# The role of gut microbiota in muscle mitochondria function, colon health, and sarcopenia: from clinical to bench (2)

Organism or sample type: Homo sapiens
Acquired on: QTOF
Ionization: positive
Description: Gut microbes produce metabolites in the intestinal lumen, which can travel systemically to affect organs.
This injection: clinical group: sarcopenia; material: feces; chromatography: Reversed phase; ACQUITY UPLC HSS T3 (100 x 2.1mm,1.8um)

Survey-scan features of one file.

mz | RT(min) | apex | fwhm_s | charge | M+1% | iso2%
208.060 | 2.96 | 2.4e3 | 3 | - | - | -
239.139 | 2.96 | 2.3e3 | 3 | - | - | -
195.088 | 2.99 | 7.6e3 | 3 | 1 | 9 | 5
433.204 | 3.02 | 9.7e3 | 2 | 1 | 16 | -
428.248 | 3.02 | 6.9e3 | 2 | 1 | 19 | -
411.222 | 3.02 | 2.2e3 | 3 | - | - | -
110.065 | 3.04 | 1.3e4 | 3 | 1 | 9 | -
185.097 | 3.04 | 3.5e3 | 2 | - | - | -
82.071 | 3.04 | 2.8e3 | 3 | - | - | -
229.097 | 3.06 | 3.2e3 | 3 | 1 | 17 | -
388.254 | 3.07 | 4.2e4 | 2 | 1 | 11 | 2
393.210 | 3.07 | 2.4e4 | 2 | 1 | 10 | 2
231.113 | 3.07 | 7.9e3 | 3 | 1 | 14 | -
181.097 | 3.07 | 3.2e3 | 3 | - | - | -
409.183 | 3.07 | 2.6e3 | 2 | 1 | 20 | -
371.227 | 3.08 | 3.6e3 | 2 | 1 | 13 | -
185.107 | 3.08 | 3.6e3 | 3 | 1 | 13 | -
158.096 | 3.08 | 3.4e3 | 3 | 1 | 13 | -
269.114 | 3.12 | 9.4e4 | 2 | 1 | 8 | -
251.102 | 3.12 | 2.0e3 | 3 | - | - | -
387.156 | 3.14 | 6.9e3 | 2 | 1 | 15 | -
235.111 | 3.14 | 2.7e3 | 3 | - | - | -
365.174 | 3.14 | 2.0e3 | 2 | - | - | -
185.108 | 3.17 | 2.9e3 | 4 | 1 | 11 | -
231.113 | 3.17 | 2.4e3 | 3 | 1 | 18 | -
472.275 | 3.18 | 2.8e4 | 2 | 1 | 13 | 2
477.230 | 3.18 | 2.8e4 | 2 | 1 | 15 | 2
455.248 | 3.19 | 2.1e3 | 3 | 1 | 24 | -
201.196 | 3.20 | 4.6e3 | 3 | 1 | 11 | -
340.259 | 3.22 | 6.5e3 | 3 | 1 | 18 | -
362.241 | 3.22 | 2.8e3 | 3 | 1 | 15 | -
158.118 | 3.23 | 3.3e3 | 3 | - | - | -
432.281 | 3.24 | 1.1e5 | 2 | 1 | 11 | 1
437.236 | 3.24 | 4.4e4 | 2 | 1 | 12 | 2
453.209 | 3.24 | 5.0e3 | 3 | 1 | 16 | 8
415.253 | 3.24 | 4.2e3 | 2 | 1 | 16 | -
215.175 | 3.25 | 2.3e3 | 3 | - | - | -
258.206 | 3.27 | 5.8e3 | 3 | 1 | 12 | -
301.223 | 3.27 | 2.7e3 | 3 | - | - | -
235.181 | 3.32 | 9.1e5 | 5 | 1 | 13 | 1
86.097 | 3.32 | 4.3e4 | 5 | 1 | 3 | -
257.162 | 3.32 | 3.9e3 | 4 | 1 | 14 | -
521.257 | 3.33 | 5.9e4 | 2 | 1 | 15 | 2
516.301 | 3.33 | 5.1e4 | 3 | 1 | 15 | 2
537.229 | 3.33 | 3.0e3 | 3 | 1 | 29 | -
382.171 | 3.33 | 2.6e3 | 3 | - | - | -
432.201 | 3.37 | 3.2e3 | 4 | 1 | 20 | -
476.307 | 3.38 | 1.8e5 | 2 | 1 | 13 | 2
481.262 | 3.38 | 7.2e4 | 2 | 1 | 13 | 2
497.236 | 3.38 | 9.7e3 | 2 | 1 | 14 | 6
459.279 | 3.38 | 3.3e3 | 2 | - | - | -
496.244 | 3.42 | 8.6e3 | 3 | - | - | -
560.328 | 3.46 | 1.1e5 | 3 | 1 | 16 | 2
565.283 | 3.46 | 7.9e4 | 3 | 1 | 15 | 2
581.256 | 3.46 | 5.0e3 | 3 | 1 | 21 | 10
516.300 | 3.47 | 3.0e3 | 3 | 1 | 22 | -
520.334 | 3.51 | 2.4e5 | 2 | 1 | 16 | 2
525.288 | 3.51 | 8.7e4 | 2 | 1 | 14 | 2
541.262 | 3.51 | 1.2e4 | 2 | 1 | 15 | 8
446.217 | 3.51 | 3.4e3 | 3 | 1 | 24 | -
503.305 | 3.51 | 2.2e3 | 3 | - | - | -
267.120 | 3.52 | 2.9e3 | 3 | 1 | 16 | -
146.060 | 3.53 | 4.5e3 | 3 | 1 | 14 | -
648.378 | 3.56 | 2.3e3 | 3 | 1 | 26 | -
604.354 | 3.58 | 1.4e5 | 3 | 1 | 18 | 3
609.309 | 3.58 | 7.6e4 | 3 | 1 | 17 | 3
625.282 | 3.58 | 5.6e3 | 3 | 1 | 23 | 8
560.327 | 3.60 | 4.6e3 | 2 | 1 | 20 | -
565.281 | 3.61 | 2.1e3 | 3 | 1 | 24 | -
564.360 | 3.62 | 2.5e5 | 2 | 1 | 19 | 2
569.315 | 3.62 | 9.5e4 | 2 | 1 | 16 | 2
585.287 | 3.62 | 1.1e4 | 2 | 1 | 19 | 7
692.405 | 3.66 | 2.2e3 | 3 | 1 | 26 | -
170.118 | 3.66 | 4.9e3 | 4 | 1 | 9 | -
188.128 | 3.66 | 2.6e3 | 4 | - | - | -
156.102 | 3.66 | 2.1e3 | 4 | - | - | -
669.308 | 3.68 | 5.6e3 | 2 | 1 | 22 | 12
648.380 | 3.69 | 1.4e5 | 2 | 1 | 20 | 3
653.335 | 3.69 | 6.5e4 | 2 | 1 | 19 | 3
473.239 | 3.69 | 1.0e4 | 3 | 1 | 18 | -
604.353 | 3.71 | 3.6e3 | 3 | 1 | 25 | -
186.112 | 3.71 | 2.2e3 | 3 | - | - | -
609.308 | 3.71 | 2.1e3 | 3 | 1 | 26 | -
608.386 | 3.73 | 2.1e5 | 3 | 1 | 20 | 2
613.341 | 3.73 | 7.5e4 | 3 | 1 | 17 | 3
629.313 | 3.73 | 9.5e3 | 2 | 1 | 20 | 8
443.228 | 3.74 | 5.6e3 | 4 | 1 | 23 | -
886.519 | 3.75 | 2.6e3 | 4 | 1 | 36 | -
430.222 | 3.76 | 4.3e3 | 3 | 1 | 23 | -
692.406 | 3.78 | 1.1e5 | 3 | 1 | 22 | 3
697.361 | 3.78 | 5.0e4 | 3 | 1 | 19 | 3
713.333 | 3.78 | 4.5e3 | 3 | 1 | 26 | 12
476.227 | 3.79 | 3.2e3 | 3 | 1 | 29 | -
648.379 | 3.81 | 3.3e3 | 2 | 1 | 23 | -
652.412 | 3.82 | 1.6e5 | 2 | 1 | 21 | 3
657.366 | 3.82 | 5.0e4 | 2 | 1 | 19 | 3
673.339 | 3.82 | 6.6e3 | 2 | 1 | 22 | 8
930.545 | 3.82 | 4.5e3 | 4 | 1 | 31 | 8
935.500 | 3.82 | 2.5e3 | 4 | 1 | 44 | -
476.768 | 3.83 | 3.9e3 | 4 | 2 | 52 | -
474.291 | 3.83 | 3.7e3 | 4 | 2 | 41 | -
736.432 | 3.86 | 7.1e4 | 2 | 1 | 25 | 4
741.387 | 3.86 | 3.1e4 | 2 | 1 | 21 | 5
379.711 | 3.87 | 3.7e3 | 2 | 2 | 31 | -
757.359 | 3.87 | 2.8e3 | 2 | 1 | 30 | -
377.234 | 3.87 | 2.4e3 | 3 | 2 | 36 | -
974.571 | 3.88 | 7.8e3 | 3 | 1 | 35 | 9
979.526 | 3.88 | 4.4e3 | 4 | 1 | 34 | 9
498.782 | 3.89 | 8.8e3 | 4 | 2 | 41 | -
496.304 | 3.89 | 8.6e3 | 4 | 2 | 45 | -
501.259 | 3.89 | 2.8e3 | 4 | 2 | 44 | -
235.108 | 3.90 | 2.2e3 | 2 | - | - | -
257.090 | 3.90 | 2.1e3 | 3 | - | - | -
717.365 | 3.91 | 3.5e3 | 2 | 1 | 25 | -
692.405 | 3.91 | 2.2e3 | 3 | 1 | 25 | -
696.438 | 3.91 | 8.9e4 | 2 | 1 | 22 | 3
701.392 | 3.91 | 2.5e4 | 2 | 1 | 21 | 4
359.714 | 3.91 | 3.0e3 | 3 | 2 | 40 | -
357.236 | 3.91 | 2.5e3 | 3 | 2 | 37 | -
404.170 | 3.93 | 3.8e3 | 4 | 1 | 20 | -
780.458 | 3.95 | 3.8e4 | 2 | 1 | 25 | 5
518.317 | 3.95 | 1.7e4 | 3 | 2 | 45 | -
520.795 | 3.95 | 1.6e4 | 4 | 2 | 45 | -
785.413 | 3.95 | 1.4e4 | 2 | 1 | 26 | 5
1018.598 | 3.95 | 1.0e4 | 3 | 1 | 34 | 8
1023.553 | 3.95 | 6.6e3 | 3 | 1 | 38 | 9
523.272 | 3.95 | 4.5e3 | 4 | 2 | 48 | -
401.724 | 3.95 | 3.6e3 | 3 | 2 | 46 | -
399.246 | 3.95 | 3.6e3 | 2 | 2 | 40 | -
509.804 | 3.95 | 2.1e3 | 4 | 2 | 61 | -
325.175 | 3.98 | 2.3e3 | 5 | 1 | 22 | -
740.463 | 3.99 | 4.4e4 | 2 | 1 | 22 | 4
745.418 | 3.99 | 1.1e4 | 2 | 1 | 25 | 5
379.249 | 3.99 | 3.2e3 | 3 | 2 | 35 | -
381.727 | 3.99 | 2.9e3 | 3 | 2 | 39 | -
347.157 | 3.99 | 2.3e3 | 4 | 1 | 18 | -
1062.624 | 4.00 | 1.7e4 | 3 | 1 | 38 | 8
1067.579 | 4.00 | 9.1e3 | 3 | 1 | 34 | 9
550.795 | 4.00 | 2.4e3 | 4 | 2 | 64 | -
540.330 | 4.01 | 2.3e4 | 4 | 2 | 48 | -
542.808 | 4.01 | 2.1e4 | 4 | 2 | 43 | -
545.285 | 4.01 | 4.6e3 | 4 | 2 | 53 | -
531.816 | 4.01 | 2.0e3 | 4 | 2 | 52 | -
824.483 | 4.02 | 2.0e4 | 2 | 1 | 27 | 6
829.438 | 4.02 | 6.2e3 | 2 | 1 | 34 | -
423.737 | 4.02 | 3.1e3 | 2 | 2 | 43 | -
421.260 | 4.02 | 3.1e3 | 2 | 2 | 43 | -
564.821 | 4.05 | 2.8e4 | 4 | 2 | 48 | -
567.299 | 4.05 | 6.5e3 | 4 | 2 | 48 | -
553.830 | 4.05 | 2.0e3 | 4 | 2 | 56 | -
562.344 | 4.06 | 3.4e4 | 4 | 2 | 47 | -
784.489 | 4.06 | 1.8e4 | 3 | 1 | 22 | 5
789.443 | 4.06 | 4.5e3 | 3 | 1 | 28 | 7
572.807 | 4.06 | 3.9e3 | 4 | 2 | 46 | -
401.262 | 4.06 | 2.8e3 | 3 | 2 | 34 | -
403.740 | 4.06 | 2.6e3 | 3 | 2 | 40 | -
146.060 | 4.07 | 7.6e3 | 3 | 1 | 9 | -
310.201 | 4.07 | 2.5e3 | 3 | 1 | 16 | -
130.065 | 4.08 | 2.4e3 | 4 | - | - | -
868.509 | 4.09 | 7.7e3 | 2 | 1 | 31 | 7
443.272 | 4.09 | 2.6e3 | 3 | 2 | 44 | -
873.464 | 4.09 | 2.5e3 | 3 | 1 | 36 | -
445.750 | 4.09 | 2.5e3 | 2 | 2 | 39 | -
594.821 | 4.10 | 4.9e3 | 4 | 2 | 55 | -
584.357 | 4.11 | 4.3e4 | 4 | 2 | 48 | -
586.834 | 4.11 | 3.8e4 | 4 | 2 | 50 | -
589.312 | 4.11 | 8.7e3 | 3 | 2 | 55 | -
597.298 | 4.11 | 2.6e3 | 4 | 2 | 51 | -
575.842 | 4.11 | 2.0e3 | 4 | 2 | 53 | -
243.090 | 4.12 | 3.8e3 | 3 | - | - | -
828.514 | 4.13 | 6.8e3 | 2 | 1 | 33 | 8
912.534 | 4.15 | 2.9e3 | 2 | 1 | 39 | -
606.370 | 4.16 | 4.8e4 | 3 | 2 | 49 | -
608.848 | 4.16 | 4.5e4 | 4 | 2 | 50 | -
616.834 | 4.16 | 5.0e3 | 4 | 2 | 50 | -
619.311 | 4.16 | 2.7e3 | 4 | 2 | 64 | -
597.856 | 4.16 | 2.1e3 | 3 | 2 | 43 | -
611.327 | 4.17 | 1.1e4 | 4 | 2 | 53 | -
140.107 | 4.20 | 7.1e3 | 3 | 1 | 10 | -
872.539 | 4.20 | 2.5e3 | 2 | 1 | 34 | -
628.383 | 4.20 | 5.0e4 | 4 | 2 | 50 | -
630.861 | 4.20 | 4.6e4 | 4 | 2 | 50 | -
641.324 | 4.20 | 3.0e3 | 4 | 2 | 59 | -
633.338 | 4.21 | 1.1e4 | 4 | 2 | 59 | -
638.847 | 4.21 | 5.1e3 | 4 | 2 | 61 | -
652.874 | 4.25 | 5.0e4 | 3 | 2 | 54 | -
650.396 | 4.25 | 4.8e4 | 4 | 2 | 53 | -
660.860 | 4.25 | 4.9e3 | 4 | 2 | 57 | -
663.337 | 4.25 | 2.8e3 | 4 | 2 | 66 | -
655.351 | 4.26 | 1.4e4 | 3 | 2 | 58 | -
677.364 | 4.29 | 1.2e4 | 4 | 2 | 57 | -
218.212 | 4.29 | 3.4e3 | 3 | - | - | -
674.887 | 4.30 | 4.1e4 | 3 | 2 | 59 | -
672.409 | 4.30 | 3.9e4 | 3 | 2 | 61 | -
682.872 | 4.30 | 4.8e3 | 3 | 2 | 63 | -
685.350 | 4.30 | 2.8e3 | 4 | 2 | 68 | -
637.322 | 4.30 | 9.6e3 | 3 | 1 | 29 | 5
704.886 | 4.33 | 3.7e3 | 4 | 2 | 69 | -
694.422 | 4.34 | 3.2e4 | 3 | 2 | 61 | -
696.899 | 4.34 | 2.9e4 | 4 | 2 | 65 | -
